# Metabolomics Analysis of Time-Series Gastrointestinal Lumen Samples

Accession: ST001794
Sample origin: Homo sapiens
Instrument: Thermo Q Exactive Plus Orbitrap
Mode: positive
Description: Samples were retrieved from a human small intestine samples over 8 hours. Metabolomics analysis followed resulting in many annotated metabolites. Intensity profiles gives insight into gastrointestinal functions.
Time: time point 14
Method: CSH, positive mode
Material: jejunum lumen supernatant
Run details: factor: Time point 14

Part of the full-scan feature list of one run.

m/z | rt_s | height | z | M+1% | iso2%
556.862 | 413 | 1.5e5 | - | - | -
1084.937 | 413 | 1.4e5 | - | - | -
137.124 | 413 | 4.0e5 | - | - | -
420.357 | 413 | 3.7e5 | - | - | -
297.291 | 413 | 1.7e5 | - | - | -
137.375 | 413 | 1.6e5 | - | - | -
220.052 | 413 | 1.6e5 | - | - | -
144.132 | 413 | 1.3e5 | - | - | -
551.515 | 414 | 4.7e5 | - | - | -
420.887 | 414 | 3.6e5 | - | - | -
198.182 | 414 | 3.0e5 | - | - | -
142.004 | 414 | 3.7e5 | - | - | -
548.739 | 414 | 1.3e5 | - | - | -
531.479 | 414 | 8.8e5 | 1 | 34 | -
534.875 | 414 | 1.7e5 | - | - | -
163.113 | 414 | 1.6e5 | - | - | -
214.147 | 415 | 7.2e5 | - | - | -
604.569 | 415 | 6.1e5 | 1 | 55 | 17
575.517 | 415 | 6.0e5 | - | - | -
540.892 | 415 | 3.4e5 | - | - | -
472.904 | 415 | 3.4e5 | - | - | -
137.127 | 415 | 2.6e5 | - | - | -
822.646 | 415 | 2.5e5 | 1 | 72 | -
153.139 | 415 | 2.1e5 | - | - | -
800.665 | 415 | 2.0e5 | 1 | 55 | -
214.144 | 415 | 4.0e5 | - | - | -
1083.934 | 415 | 2.0e5 | - | - | -
164.137 | 415 | 1.5e5 | - | - | -
534.454 | 415 | 1.3e5 | - | - | -
362.928 | 416 | 6.4e5 | - | - | -
214.116 | 416 | 1.4e5 | - | - | -
844.691 | 416 | 1.2e5 | - | - | -
214.068 | 416 | 1.6e5 | - | - | -
284.911 | 416 | 1.5e5 | - | - | -
210.059 | 416 | 1.3e5 | - | - | -
218.921 | 417 | 2.0e5 | - | - | -
422.884 | 417 | 1.3e5 | - | - | -
415.274 | 417 | 1.7e5 | - | - | -
607.472 | 418 | 1.8e5 | 1 | 30 | -
200.193 | 418 | 1.7e5 | - | - | -
158.191 | 418 | 1.4e5 | - | - | -
218.085 | 418 | 1.3e5 | - | - | -
586.543 | 419 | 3.7e5 | 1 | 42 | -
624.552 | 419 | 2.5e5 | - | - | -
436.329 | 419 | 2.2e5 | - | - | -
449.339 | 419 | 1.9e5 | - | - | -
639.523 | 419 | 1.4e5 | - | - | -
336.252 | 419 | 1.4e5 | - | - | -
1007.793 | 419 | 2.4e5 | 1 | 65 | -
1186.023 | 419 | 1.7e5 | 1 | 72 | -
186.223 | 419 | 1.5e5 | - | - | -
635.492 | 419 | 1.4e5 | - | - | -
385.380 | 420 | 1.2e5 | - | - | -
142.004 | 420 | 4.3e5 | - | - | -
620.524 | 420 | 3.0e5 | - | - | -
214.957 | 420 | 1.9e5 | - | - | -
213.229 | 420 | 1.8e5 | - | - | -
315.211 | 420 | 1.6e5 | - | - | -
281.268 | 420 | 1.2e5 | - | - | -
1217.071 | 421 | 4.1e5 | 1 | 81 | 40
438.350 | 421 | 3.4e5 | - | - | -
753.489 | 421 | 2.6e5 | 1 | 62 | -
687.668 | 421 | 2.3e5 | 1 | 59 | -
301.196 | 421 | 2.2e5 | - | - | -
675.473 | 421 | 2.1e5 | 1 | 54 | 50
214.068 | 421 | 1.9e5 | - | - | -
214.032 | 421 | 7.2e5 | 1 | 9 | -
582.553 | 421 | 3.6e5 | 1 | 43 | -
701.684 | 421 | 3.5e5 | 1 | 39 | -
654.606 | 421 | 2.5e5 | - | - | -
626.574 | 421 | 2.1e5 | - | - | -
889.465 | 421 | 1.4e5 | - | - | -
214.113 | 421 | 2.0e5 | - | - | -
450.360 | 421 | 1.9e5 | 1 | 30 | -
138.128 | 421 | 1.8e5 | - | - | -
196.222 | 421 | 1.3e5 | - | - | -
139.124 | 422 | 7.5e5 | - | - | -
494.413 | 422 | 2.8e5 | - | - | -
341.318 | 422 | 2.3e5 | - | - | -
359.328 | 422 | 1.6e5 | - | - | -
330.306 | 422 | 1.5e5 | - | - | -
596.600 | 422 | 5.0e5 | 1 | 24 | -
214.106 | 422 | 4.9e5 | - | - | -
643.592 | 422 | 3.9e5 | - | - | -
153.137 | 422 | 3.7e5 | - | - | -
465.379 | 422 | 3.6e5 | - | - | -
153.140 | 422 | 2.6e5 | - | - | -
1243.082 | 422 | 2.1e5 | - | - | -
663.457 | 422 | 2.1e5 | - | - | -
153.388 | 422 | 1.8e5 | - | - | -
702.493 | 422 | 1.7e5 | - | - | -
383.365 | 422 | 1.6e5 | - | - | -
153.391 | 422 | 1.2e5 | - | - | -
304.179 | 423 | 5.9e5 | - | - | -
681.624 | 423 | 3.1e5 | - | - | -
678.570 | 423 | 2.6e5 | - | - | -
192.139 | 423 | 2.4e5 | - | - | -
594.548 | 423 | 1.3e5 | - | - | -
214.071 | 424 | 3.2e5 | - | - | -
294.244 | 424 | 2.5e5 | - | - | -
1259.114 | 424 | 7.3e5 | 1 | 68 | -
150.885 | 424 | 3.1e5 | - | - | -
679.600 | 425 | 7.7e5 | - | - | -
393.292 | 425 | 5.2e5 | - | - | -
140.450 | 425 | 2.9e5 | - | - | -
140.561 | 425 | 2.4e5 | - | - | -
140.452 | 425 | 1.7e5 | - | - | -
664.590 | 425 | 8.2e5 | - | - | -
159.027 | 425 | 1.7e5 | - | - | -
151.136 | 425 | 1.6e5 | - | - | -
265.254 | 426 | 6.2e5 | - | - | -
150.881 | 426 | 5.8e5 | - | - | -
160.142 | 426 | 5.4e5 | - | - | -
304.182 | 426 | 5.1e5 | - | - | -
160.879 | 426 | 5.1e5 | - | - | -
350.255 | 426 | 4.0e5 | - | - | -
160.146 | 426 | 3.9e5 | - | - | -
160.883 | 426 | 3.6e5 | - | - | -
151.133 | 426 | 2.0e5 | - | - | -
166.900 | 426 | 1.9e5 | - | - | -
297.263 | 426 | 1.4e5 | - | - | -
680.624 | 426 | 7.9e5 | - | - | -
643.052 | 426 | 6.7e5 | - | - | -
236.169 | 426 | 6.6e5 | - | - | -
283.264 | 426 | 5.5e5 | - | - | -
274.275 | 426 | 5.2e5 | - | - | -
634.143 | 426 | 5.1e5 | - | - | -
166.648 | 426 | 4.5e5 | - | - | -
166.653 | 426 | 2.7e5 | - | - | -
161.130 | 426 | 2.2e5 | - | - | -
214.150 | 427 | 6.6e5 | - | - | -
593.620 | 427 | 3.4e5 | - | - | -
725.678 | 427 | 2.4e5 | - | - | -
713.522 | 427 | 2.4e5 | - | - | -
428.427 | 427 | 1.4e5 | - | - | -
701.489 | 428 | 3.3e5 | - | - | -
411.400 | 428 | 2.8e5 | - | - | -
214.075 | 428 | 5.4e5 | - | - | -
224.202 | 428 | 2.4e5 | - | - | -
779.504 | 428 | 2.3e5 | - | - | -
196.159 | 428 | 1.6e5 | - | - | -
359.328 | 428 | 1.4e5 | - | - | -
343.333 | 429 | 2.2e5 | - | - | -
383.365 | 429 | 2.0e5 | - | - | -
915.481 | 429 | 1.8e5 | - | - | -
196.180 | 429 | 1.7e5 | - | - | -
214.035 | 429 | 7.0e5 | - | - | -
150.027 | 429 | 2.1e5 | - | - | -
385.380 | 429 | 1.5e5 | - | - | -
422.328 | 430 | 1.6e5 | - | - | -
142.004 | 431 | 3.6e5 | - | - | -
438.350 | 431 | 3.1e5 | - | - | -
692.622 | 431 | 2.5e5 | 1 | 42 | -
214.113 | 431 | 1.6e5 | - | - | -
922.774 | 431 | 1.5e5 | - | - | -
617.514 | 431 | 1.4e5 | - | - | -
302.142 | 431 | 1.3e5 | - | - | -
463.450 | 431 | 6.4e5 | 1 | 31 | -
1033.808 | 431 | 1.7e5 | 1 | 75 | -
198.197 | 432 | 1.4e5 | - | - | -
656.585 | 432 | 1.3e5 | - | - | -
397.380 | 432 | 1.2e5 | - | - | -
214.151 | 432 | 5.0e5 | - | - | -
628.554 | 432 | 2.1e5 | - | - | -
685.519 | 432 | 1.7e5 | - | - | -
669.546 | 432 | 8.5e5 | 1 | 49 | 13
629.556 | 432 | 1.5e5 | - | - | -
599.504 | 432 | 1.2e5 | - | - | -
927.731 | 433 | 1.8e5 | 1 | 47 | -
167.155 | 433 | 1.6e5 | - | - | -
633.510 | 433 | 2.3e5 | - | - | -
836.663 | 434 | 3.7e5 | - | - | -
814.680 | 434 | 1.3e5 | - | - | -
196.162 | 434 | 1.5e5 | - | - | -
214.147 | 435 | 6.8e5 | 1 | 12 | -
352.248 | 435 | 1.3e5 | - | - | -
214.068 | 435 | 1.8e5 | - | - | -
837.666 | 436 | 2.0e5 | 1 | 25 | -
803.547 | 436 | 4.1e5 | 1 | 49 | -
430.245 | 436 | 2.7e5 | - | - | -
173.079 | 436 | 1.8e5 | - | - | -
764.577 | 436 | 1.2e5 | - | - | -
698.258 | 437 | 2.0e5 | 1 | 64 | 60
278.895 | 437 | 1.7e5 | - | - | -
304.263 | 437 | 1.4e5 | - | - | -
466.887 | 437 | 2.3e5 | - | - | -
131.163 | 437 | 7.3e5 | - | - | -
142.004 | 437 | 3.5e5 | - | - | -
605.514 | 437 | 1.3e5 | - | - | -
284.911 | 437 | 1.3e5 | - | - | -
868.689 | 438 | 2.7e5 | 1 | 55 | -
138.128 | 438 | 1.6e5 | - | - | -
124.087 | 438 | 1.2e5 | - | - | -
214.113 | 438 | 1.7e5 | - | - | -
846.706 | 438 | 1.6e5 | 1 | 60 | -
214.037 | 439 | 4.4e5 | - | - | -
196.181 | 439 | 1.9e5 | - | - | -
676.867 | 440 | 1.3e5 | - | - | -
214.145 | 440 | 5.4e5 | - | - | -
213.229 | 440 | 1.6e5 | - | - | -
